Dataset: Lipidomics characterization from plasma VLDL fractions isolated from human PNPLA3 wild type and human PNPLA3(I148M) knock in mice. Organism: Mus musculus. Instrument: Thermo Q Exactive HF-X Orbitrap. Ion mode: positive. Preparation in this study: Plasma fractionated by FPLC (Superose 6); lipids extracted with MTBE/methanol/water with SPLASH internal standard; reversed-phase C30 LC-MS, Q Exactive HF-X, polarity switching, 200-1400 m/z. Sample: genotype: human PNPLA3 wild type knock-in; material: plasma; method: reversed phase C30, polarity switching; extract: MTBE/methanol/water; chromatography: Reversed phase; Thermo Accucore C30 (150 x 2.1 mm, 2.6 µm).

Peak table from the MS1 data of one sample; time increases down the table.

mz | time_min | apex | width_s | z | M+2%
267.157 | 21.15 | 2.3e5 | 7 | - | -
254.161 | 21.15 | 2.0e5 | 16 | - | -
254.094 | 21.16 | 4.5e5 | 43 | - | -
259.140 | 21.16 | 3.0e5 | 19 | - | -
239.080 | 21.16 | 2.0e5 | 10 | - | -
226.130 | 21.17 | 2.1e5 | 12 | - | -
339.051 | 21.19 | 4.1e5 | 32 | - | -
202.138 | 21.19 | 3.8e5 | 5 | - | -
271.227 | 21.19 | 3.0e5 | 45 | - | -
345.188 | 21.19 | 2.8e5 | 101 | - | -
243.182 | 21.19 | 2.6e5 | 14 | - | -
307.249 | 21.19 | 2.3e5 | 32 | - | -
212.439 | 21.20 | 3.6e5 | 3 | - | -
546.286 | 21.22 | 4.1e5 | 5 | - | -
569.541 | 21.22 | 4.1e5 | 3 | - | -
549.487 | 21.22 | 3.8e5 | 3 | - | -
227.212 | 21.22 | 3.2e5 | 10 | - | -
268.176 | 21.22 | 2.3e5 | 20 | - | -
409.255 | 21.23 | 3.7e5 | 73 | - | -
686.657 | 21.23 | 3.4e5 | 11 | - | -
227.187 | 21.23 | 3.0e5 | 475 | - | -
603.534 | 21.25 | 4.9e5 | 8 | - | -
224.176 | 21.25 | 4.0e5 | 46 | - | -
437.360 | 21.25 | 3.4e5 | 40 | - | -
421.351 | 21.25 | 3.1e5 | 10 | - | -
223.192 | 21.26 | 3.7e5 | 26 | - | -
689.691 | 21.26 | 2.8e5 | 16 | - | -
265.202 | 21.28 | 2.4e5 | 79 | - | -
353.155 | 21.29 | 4.2e5 | 47 | - | -
235.130 | 21.29 | 3.8e5 | 8 | - | -
938.816 | 21.29 | 3.6e5 | 23 | - | -
211.180 | 21.29 | 3.3e5 | 16 | - | -
236.451 | 21.29 | 3.1e5 | 5 | - | -
301.489 | 21.30 | 4.1e5 | 8 | - | -
363.310 | 21.30 | 3.6e5 | 41 | - | -
218.822 | 21.30 | 3.6e5 | 4 | - | -
891.815 | 21.32 | 4.0e5 | 10 | - | -
869.700 | 21.33 | 4.6e5 | 4 | - | -
551.504 | 21.33 | 4.3e5 | 5 | - | -
993.784 | 21.33 | 4.2e5 | 6 | - | -
